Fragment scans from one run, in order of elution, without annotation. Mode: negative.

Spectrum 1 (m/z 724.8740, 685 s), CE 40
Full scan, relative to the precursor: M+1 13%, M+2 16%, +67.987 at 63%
91.0739 10
215.2360 18
215.2614 100
300.9893 34
313.0754 11
432.2259 10
439.8524 10

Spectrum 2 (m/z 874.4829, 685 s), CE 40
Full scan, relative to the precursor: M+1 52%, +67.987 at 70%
87.0095 23
300.9671 49
301.0099 100
489.5315 22
506.5857 22
710.1285 46

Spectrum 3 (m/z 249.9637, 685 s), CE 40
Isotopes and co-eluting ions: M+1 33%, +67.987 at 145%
86.9931 6
112.9846 100
113.9879 88
134.1497 7
162.1202 7
164.1163 6

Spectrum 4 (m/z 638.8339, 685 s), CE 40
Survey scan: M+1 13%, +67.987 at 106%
174.9577 7
208.2395 7
214.7799 100
267.2355 10
301.0010 28
305.0242 9
434.8802 8
484.4614 8

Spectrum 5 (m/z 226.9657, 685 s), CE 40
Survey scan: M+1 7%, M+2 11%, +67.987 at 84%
70.9977 4
86.9927 8
102.9876 12
114.9877 17
130.9827 79
158.9778 100

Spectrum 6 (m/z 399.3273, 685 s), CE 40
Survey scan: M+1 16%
78.9584 5
92.9285 6
148.9192 7
194.9259 7
244.9851 6
262.9375 13
262.9975 12
300.9968 11
330.9838 10
399.3275 100

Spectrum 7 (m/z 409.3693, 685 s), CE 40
99.9256 9
116.9290 14
152.9951 24
158.9801 13
272.9620 12
278.9187 12
300.9798 23
363.3628 32
365.3492 17
409.3727 100

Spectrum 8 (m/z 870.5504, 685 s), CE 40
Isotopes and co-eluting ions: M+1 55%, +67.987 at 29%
214.2224 100
214.2484 24
239.7650 8
300.9811 31
810.0776 10

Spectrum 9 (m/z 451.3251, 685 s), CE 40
110.9748 21
150.9552 14
178.9504 23
178.9655 7
246.9399 16
300.9747 9
323.1703 7
337.1904 14
431.0309 4
451.3250 100

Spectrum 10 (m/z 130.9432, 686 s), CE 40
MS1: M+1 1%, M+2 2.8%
50.3873 33
60.5516 30
62.4272 28
62.5787 100
75.2467 31
92.7338 33
116.5894 31
126.2794 36

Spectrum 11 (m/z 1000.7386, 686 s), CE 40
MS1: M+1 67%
78.9579 16
152.9960 4
216.2619 5
279.2331 100
300.9841 5
1000.7376 65

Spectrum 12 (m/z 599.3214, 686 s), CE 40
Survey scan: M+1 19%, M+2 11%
78.9579 44
152.9951 53
241.0138 17
283.2643 66
300.9837 26
448.2662 8
460.9196 8
531.1348 8
557.1490 8
599.3224 100

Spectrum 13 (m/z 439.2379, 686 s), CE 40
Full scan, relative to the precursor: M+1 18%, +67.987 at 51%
118.9665 8
146.9606 12
160.9767 9
166.9240 11
174.9556 13
301.0078 10
308.9120 5
309.2827 4
409.2260 9
439.2384 100

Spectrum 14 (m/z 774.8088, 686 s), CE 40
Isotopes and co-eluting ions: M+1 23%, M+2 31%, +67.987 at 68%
70.9309 38
221.7470 100
300.9713 89
301.0326 78
472.8992 47
726.7845 54

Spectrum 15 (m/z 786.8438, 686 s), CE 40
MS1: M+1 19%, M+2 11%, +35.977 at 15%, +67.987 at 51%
72.9190 20
84.8718 22
150.0963 24
169.9502 26
301.0059 100

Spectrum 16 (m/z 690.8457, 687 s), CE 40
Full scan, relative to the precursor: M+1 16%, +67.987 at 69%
111.8458 6
204.0420 6
214.0157 100
219.7635 5
301.0063 18
507.7119 7

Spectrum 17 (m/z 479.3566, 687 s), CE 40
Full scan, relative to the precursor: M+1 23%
60.0174 5
233.2298 6
274.9607 6
300.9771 28
337.1866 7
351.2032 8
378.1601 6
479.3579 100

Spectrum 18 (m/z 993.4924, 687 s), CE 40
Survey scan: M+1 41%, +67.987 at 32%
125.9914 36
163.9407 48
185.9482 42
301.0101 100
420.7827 44
991.0771 51

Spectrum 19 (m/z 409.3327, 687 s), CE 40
78.9584 28
116.9279 31
120.9618 31
148.9574 50
152.9954 75
158.9797 48
278.9151 86
300.9769 73
363.3649 73
365.3422 100

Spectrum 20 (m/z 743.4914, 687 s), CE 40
78.9581 27
152.9976 15
162.1624 14
179.8168 15
255.2365 51
277.2199 18
279.2331 89
280.2370 78
300.9997 100
709.9035 26

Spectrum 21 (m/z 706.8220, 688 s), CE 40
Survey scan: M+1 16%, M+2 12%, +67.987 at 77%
54.0735 15
54.0914 19
62.4843 37
62.4874 20
79.7130 18
89.1438 17
106.4729 17
159.2896 25
174.9565 30
300.9807 100

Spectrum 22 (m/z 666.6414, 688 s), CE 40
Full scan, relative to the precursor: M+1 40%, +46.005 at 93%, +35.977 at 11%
267.2376 30
300.9990 58
367.3620 17
377.7954 7
408.3893 17
410.4060 25
422.4018 16
433.7654 7
504.0110 7
666.6416 100

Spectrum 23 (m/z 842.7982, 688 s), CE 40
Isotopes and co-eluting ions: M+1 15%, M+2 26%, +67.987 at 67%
122.8498 14
173.1695 14
262.0201 14
278.7403 16
300.9841 100
710.9920 36

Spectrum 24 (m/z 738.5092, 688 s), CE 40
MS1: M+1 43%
78.9579 39
96.9689 3
152.9950 41
279.2331 100
300.9697 10
301.0131 8
710.0969 4
738.5079 39

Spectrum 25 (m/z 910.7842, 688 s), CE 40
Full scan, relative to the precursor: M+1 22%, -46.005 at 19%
146.0378 17
300.9918 100
320.7375 15
463.1469 15
526.6293 15
643.3191 16
647.5623 16
710.0135 19
710.1455 33
773.6414 16

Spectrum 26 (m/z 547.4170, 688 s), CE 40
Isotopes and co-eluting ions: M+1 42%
82.9846 7
117.0347 10
145.0297 18
229.7662 7
301.0076 32
479.3652 16
547.4165 100

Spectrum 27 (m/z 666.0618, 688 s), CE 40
101.9681 20
152.8113 20
273.1491 18
286.7079 19
298.0008 20
300.9771 100
410.3942 21
425.3438 19
604.7267 20
666.0709 34

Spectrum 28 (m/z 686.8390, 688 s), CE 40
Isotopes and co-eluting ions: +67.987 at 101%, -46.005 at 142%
60.0185 24
67.9723 26
78.9578 34
221.7409 61
300.9929 100
408.4257 29
417.1375 33

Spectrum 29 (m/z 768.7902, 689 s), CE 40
149.1741 23
256.0429 27
279.2363 67
300.9910 100
319.1338 26
389.7036 28

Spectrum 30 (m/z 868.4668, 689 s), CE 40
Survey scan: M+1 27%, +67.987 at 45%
159.1655 25
230.2872 22
233.2578 20
300.9685 64
301.0126 100
554.1135 26
710.6824 42
710.7997 23

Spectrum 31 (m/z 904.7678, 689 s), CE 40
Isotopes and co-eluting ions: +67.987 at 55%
122.8703 13
214.1183 15
257.0442 14
299.1510 16
300.9962 100
464.7280 14
653.5153 14
710.5521 22
710.6735 17

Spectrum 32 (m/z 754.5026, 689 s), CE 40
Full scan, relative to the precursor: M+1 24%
62.8949 29
76.1008 27
121.9557 28
150.8115 26
152.9969 30
161.0274 27
221.7424 62
281.2913 25
288.3123 31
300.9797 100

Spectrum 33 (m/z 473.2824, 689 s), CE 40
146.9619 6
200.8825 9
205.1621 19
326.9123 5
473.2825 100

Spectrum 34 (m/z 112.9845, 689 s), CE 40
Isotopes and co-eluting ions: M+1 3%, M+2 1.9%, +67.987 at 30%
50.2249 32
62.4620 100
63.3061 31
70.2900 39
72.4067 37
74.1500 33
91.3327 37

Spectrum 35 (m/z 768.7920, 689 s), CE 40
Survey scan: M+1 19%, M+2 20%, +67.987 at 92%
73.0422 29
279.2376 100
281.2515 42
300.9773 47
366.2447 37
603.6533 32

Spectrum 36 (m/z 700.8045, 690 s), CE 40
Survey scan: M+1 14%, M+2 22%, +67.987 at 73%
146.9616 16
174.9570 25
190.9735 9
216.2769 100
300.9907 30
557.0768 11
696.8516 12

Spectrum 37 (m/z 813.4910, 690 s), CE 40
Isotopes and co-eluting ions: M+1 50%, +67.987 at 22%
111.8952 23
212.1677 23
221.7424 49
255.2352 40
259.2142 24
279.2373 58
300.9396 30
300.9965 100
313.0127 32
484.7431 29

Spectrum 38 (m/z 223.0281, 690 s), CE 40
74.9896 8
93.0003 2
149.0087 8
182.9888 1
194.9041 1
202.9951 1
206.9967 4
223.0280 100

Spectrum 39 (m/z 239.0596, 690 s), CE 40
74.9896 5
91.0210 7
102.9557 9
223.0281 100
239.0620 3

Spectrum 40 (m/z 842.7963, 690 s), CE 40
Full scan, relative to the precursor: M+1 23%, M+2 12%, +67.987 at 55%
78.9024 18
294.7348 18
300.9961 100
710.9781 34

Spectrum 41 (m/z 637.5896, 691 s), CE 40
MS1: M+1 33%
51.4048 5
53.0260 5
58.6294 6
62.4605 11
63.4568 5
64.2508 5
213.5363 100
239.6087 5
300.9955 27
437.0535 5

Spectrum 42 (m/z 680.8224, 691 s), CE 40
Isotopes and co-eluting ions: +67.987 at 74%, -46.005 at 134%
64.0681 34
101.1240 37
168.8962 38
191.1372 41
267.2367 47
300.9790 100

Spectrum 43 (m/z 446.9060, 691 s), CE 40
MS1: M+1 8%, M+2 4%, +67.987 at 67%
118.9649 4
146.9603 46
174.9554 100
242.9435 45
310.9315 7

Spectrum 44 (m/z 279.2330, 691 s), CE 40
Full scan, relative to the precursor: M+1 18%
120.9611 35
136.9318 5
146.9602 18
148.9566 52
164.9265 16
174.9554 17
194.9313 4
222.9251 11
250.9197 17
279.2330 100

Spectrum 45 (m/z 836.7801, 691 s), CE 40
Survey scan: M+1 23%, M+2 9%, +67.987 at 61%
78.9587 22
232.8838 25
300.9768 100
371.9970 22
390.6949 21
710.1044 31
710.2214 27

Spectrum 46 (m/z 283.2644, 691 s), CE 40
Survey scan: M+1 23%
120.9620 2
124.9542 2
146.9617 4
152.9501 3
179.0149 2
214.9940 3
216.9922 4
217.0313 16
251.7659 2
283.2645 100

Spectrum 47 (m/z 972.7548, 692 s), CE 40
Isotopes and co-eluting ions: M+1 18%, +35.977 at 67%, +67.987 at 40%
71.9804 20
101.0278 19
119.9951 23
159.1622 22
163.9589 19
243.7530 20
300.9678 61
301.0101 100
316.0876 21
710.7801 28

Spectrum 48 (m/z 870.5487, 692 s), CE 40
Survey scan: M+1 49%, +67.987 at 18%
63.9574 27
80.1162 31
131.0908 28
210.0131 26
300.9690 100
301.0197 57
424.0261 30
770.1600 34
827.4080 33

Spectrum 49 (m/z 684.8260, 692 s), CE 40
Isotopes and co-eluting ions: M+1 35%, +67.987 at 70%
191.2035 17
300.9917 100
428.7550 16
472.0194 15

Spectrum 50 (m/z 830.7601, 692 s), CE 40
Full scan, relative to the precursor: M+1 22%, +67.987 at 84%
73.0039 8
198.2341 8
213.8236 100
213.8496 42
280.8706 8
300.9731 27
480.2855 10

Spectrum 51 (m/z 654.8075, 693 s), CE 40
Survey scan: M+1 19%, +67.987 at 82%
102.0553 15
125.8733 17
300.9937 100
442.9949 19
531.7427 16

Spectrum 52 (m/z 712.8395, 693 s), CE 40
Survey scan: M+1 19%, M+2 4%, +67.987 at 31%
174.9579 8
213.9017 15
213.9274 100
219.0544 7
267.2388 7
300.9670 14
301.0090 21
304.9182 7
666.6445 10
708.8104 9

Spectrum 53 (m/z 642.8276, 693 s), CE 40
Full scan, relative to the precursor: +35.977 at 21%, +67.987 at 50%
53.0746 7
83.0387 7
174.9586 10
213.7974 100
213.8235 26
215.0707 6
300.9673 16
301.0089 21
322.2646 7
411.1327 7

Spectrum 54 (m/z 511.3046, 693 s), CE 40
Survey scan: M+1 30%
146.9604 52
152.9947 29
174.9552 91
176.9625 31
213.9967 86
283.2644 100
300.9812 27
304.9148 39
306.9160 75
511.3043 99

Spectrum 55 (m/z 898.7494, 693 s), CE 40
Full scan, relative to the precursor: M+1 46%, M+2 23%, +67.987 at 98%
242.0174 16
300.9879 100
425.3690 17
438.0126 19
688.2098 16
710.5162 36

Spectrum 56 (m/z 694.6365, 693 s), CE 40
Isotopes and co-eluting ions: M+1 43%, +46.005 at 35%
203.2227 17
258.1864 20
300.9767 32
301.0320 15
304.9196 18
351.3661 25
417.0366 18
621.2633 17
694.6367 100

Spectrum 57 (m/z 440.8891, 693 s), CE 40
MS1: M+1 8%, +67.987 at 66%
118.9652 7
146.9603 65
174.9555 100
213.8217 10
304.9142 86

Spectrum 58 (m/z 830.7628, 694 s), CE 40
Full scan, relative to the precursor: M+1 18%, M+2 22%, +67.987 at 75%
62.3978 13
80.4090 9
116.4124 10
132.7915 9
216.1607 100
300.9934 25
403.9777 9

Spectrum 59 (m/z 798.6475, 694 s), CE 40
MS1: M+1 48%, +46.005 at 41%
59.0131 100
71.0132 40
113.0163 37
221.7452 70
300.9696 67
301.0224 63
644.4293 39
763.6879 40

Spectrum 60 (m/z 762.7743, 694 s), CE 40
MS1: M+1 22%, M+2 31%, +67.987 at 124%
75.0341 12
174.9581 20
301.0021 100
443.1213 14
709.8013 33

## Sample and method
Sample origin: Triticum aestivum
Instrument: Thermo Q Exactive HF-X Orbitrap
Study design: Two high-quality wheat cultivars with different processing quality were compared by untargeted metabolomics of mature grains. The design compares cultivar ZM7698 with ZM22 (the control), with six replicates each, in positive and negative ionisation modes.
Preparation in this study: Grains (100 mg) ground in liquid nitrogen, extracted with 80% methanol, diluted to 53% methanol. Hypersil Gold C18 column, 12-min gradient, Q Exactive HF-X, positive and negative polarity.
This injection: extract: 80% methanol; strain: Zhoumai 22; method: negative polarity, C18; material: grain
Project: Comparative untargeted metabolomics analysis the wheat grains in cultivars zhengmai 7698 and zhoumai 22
